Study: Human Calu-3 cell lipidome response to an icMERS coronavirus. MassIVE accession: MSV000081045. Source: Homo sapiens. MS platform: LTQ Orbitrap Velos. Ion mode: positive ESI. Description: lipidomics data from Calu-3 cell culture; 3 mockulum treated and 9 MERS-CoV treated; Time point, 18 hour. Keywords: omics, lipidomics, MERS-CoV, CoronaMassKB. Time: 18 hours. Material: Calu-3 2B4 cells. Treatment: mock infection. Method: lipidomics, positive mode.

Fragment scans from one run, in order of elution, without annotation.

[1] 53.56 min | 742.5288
95.085|31
109.101|26
119.085|23
125.000|25
146.982|152
184.073|999
203.179|28
204.183|23
313.273|115
314.277|153
315.280|79
537.487|84
559.469|100
599.503|26
600.506|44
601.509|325
683.461|36

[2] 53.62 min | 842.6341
183.978|418
631.658|22
655.731|95
656.717|177
657.667|999
782.624|21
783.669|80
784.682|125
824.837|32

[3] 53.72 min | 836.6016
183.985|911
184.968|213
185.960|72
629.613|36
651.601|999
738.616|28
749.531|67
754.591|51

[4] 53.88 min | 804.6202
184.021|24
605.651|999
621.592|36
649.640|92
744.736|31
745.645|202
746.707|346

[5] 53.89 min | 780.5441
125.000|35
146.982|292
184.073|999
575.503|144
597.484|252
721.477|46

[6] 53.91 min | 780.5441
184.017|158
597.592|208
721.570|999

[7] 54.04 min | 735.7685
119.085|25
184.073|328
185.077|62
186.077|32
252.268|38
350.245|62
361.273|56
368.388|999
369.391|998
387.289|327

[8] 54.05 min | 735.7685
350.295|144
368.451|999
369.403|966
370.016|41
376.306|69
387.335|84
718.648|36

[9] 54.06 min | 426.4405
125.013|92
156.201|78
170.146|120
174.063|64
175.182|63
202.118|87
212.234|88
247.094|77
258.254|109
259.134|148
268.269|81
298.237|128
300.296|105
317.310|79
338.390|107
343.391|69
363.359|62
364.440|75
381.394|93
382.440|72
383.318|111
384.438|196
385.471|66
391.293|60
396.666|228
398.394|56
408.326|999
409.456|842

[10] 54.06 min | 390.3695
104.052|19
113.076|19
114.065|17
159.028|23
292.299|573
390.370|999

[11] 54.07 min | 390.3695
119.008|20
123.109|26
125.923|33
136.994|38
142.881|24
154.008|43
161.017|32
166.179|59
208.074|22
214.080|22
215.123|51
220.225|23
234.277|45
264.231|39
280.349|21
292.334|999
293.196|75
306.190|81
317.195|24
320.364|82
330.141|59
344.376|54
346.097|33
372.367|328
373.231|120

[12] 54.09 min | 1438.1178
690.597|80
691.815|110
692.626|999
706.616|118
746.605|785
747.624|86
760.621|141
761.634|25
875.778|29
929.656|93
1379.103|49

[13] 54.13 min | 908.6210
281.193|105
285.246|91
308.098|75
463.509|183
503.616|201
504.534|131
548.619|89
566.403|94
575.692|79
608.668|75
624.498|114
625.777|243
626.534|436
633.895|106
649.692|108
699.585|170
712.683|131
723.746|100
736.840|105
765.592|83
810.723|134
821.415|75
832.380|186
848.699|999
849.868|201
870.844|85
890.825|153
892.050|167

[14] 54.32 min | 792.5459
184.013|130
606.684|47
607.651|127
651.616|999

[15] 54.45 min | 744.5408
184.042|123
185.084|21
601.656|86
602.716|149
603.653|999
684.654|21

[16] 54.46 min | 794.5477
184.053|999
185.039|158
186.044|23
611.621|171
652.673|131
653.675|123
735.622|706

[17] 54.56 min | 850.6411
221.971|56
341.359|21
551.694|26
577.562|30
605.694|44
651.560|999
665.751|120
667.639|27
709.644|38
749.641|109
752.624|76
763.638|44
768.604|579
790.856|26
791.594|28
792.664|114
832.738|70

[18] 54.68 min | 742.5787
184.024|327
476.416|22
601.647|999
681.656|22
682.639|203
683.619|79

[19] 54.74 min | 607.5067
135.088|41
149.072|29
169.064|42
171.148|33
185.150|22
197.217|24
199.194|27
211.092|28
221.152|20
239.199|22
261.264|42
265.268|41
266.252|53
267.320|61
269.268|22
277.283|27
279.269|999
281.352|20
291.323|32
293.213|25
309.223|45
341.409|24
495.324|44
533.513|23
551.437|288
589.719|118

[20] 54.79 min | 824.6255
184.000|504
185.082|108
186.069|66
222.025|40
491.401|23
512.445|29
538.692|48
613.944|33
625.731|171
639.684|999
655.728|23
683.724|28
723.689|66
726.652|36
740.745|32
742.786|114
765.654|78
766.708|549
806.876|54

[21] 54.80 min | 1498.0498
527.511|26
681.667|25
705.889|84
706.686|73
716.733|30
718.616|113
730.860|25
731.713|205
732.730|503
745.980|26
746.660|38
748.559|23
750.863|23
766.646|999
767.744|127
780.659|313
781.737|41
782.656|49
792.699|55
793.683|131
794.779|53
796.978|21
890.683|23
915.765|24
949.721|249
950.765|192
976.354|50
1439.259|44

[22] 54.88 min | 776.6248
91.054|54
93.070|37
95.085|41
105.070|28
107.086|20
117.070|31
119.085|26
125.000|59
131.085|26
184.073|999
185.077|147
186.078|143
187.081|22
292.301|37
293.303|45
385.274|33
386.277|60
387.279|51
392.283|24

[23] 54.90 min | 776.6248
184.029|140
185.090|25
186.029|25
293.333|24
385.313|193
386.324|334
387.329|255
390.325|652
391.335|999
392.336|500
416.477|23
577.633|302
591.639|688
607.611|75
635.641|100
717.697|26
718.777|39
758.603|294

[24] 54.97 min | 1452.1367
716.726|47
717.799|78
718.679|999
732.706|115
734.072|40
734.689|667
735.677|58
748.656|114
901.736|35
917.666|98
1393.137|45

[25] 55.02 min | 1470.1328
734.660|923
735.648|999
736.635|271
748.647|131
749.651|193
750.713|46
917.647|43
918.666|58
1410.119|46
1411.071|28

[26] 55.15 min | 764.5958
125.000|41
184.073|999
185.077|426
186.078|407
187.081|85

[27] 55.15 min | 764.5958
184.033|999
185.023|504
186.022|413
186.981|83
705.631|130

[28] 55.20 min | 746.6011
183.959|999
184.954|193
185.982|66
386.335|30
605.545|64
623.643|30
703.534|346

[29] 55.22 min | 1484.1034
502.430|115
692.840|121
716.874|143
718.646|551
719.795|287
720.490|267
721.849|180
722.898|189
723.724|372
736.713|232
742.718|926
745.663|81
748.710|56
750.792|358
761.766|290
762.790|305
763.655|222
764.921|245
767.986|94
768.869|999
775.658|136
777.272|146
782.875|267
847.632|207
899.777|263
907.787|162
952.090|73
1425.109|349

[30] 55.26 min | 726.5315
266.304|22
361.309|220
362.284|328
363.294|184
364.279|808
365.259|999
366.270|384
601.537|82
602.531|31
667.518|44
707.588|177
708.599|293
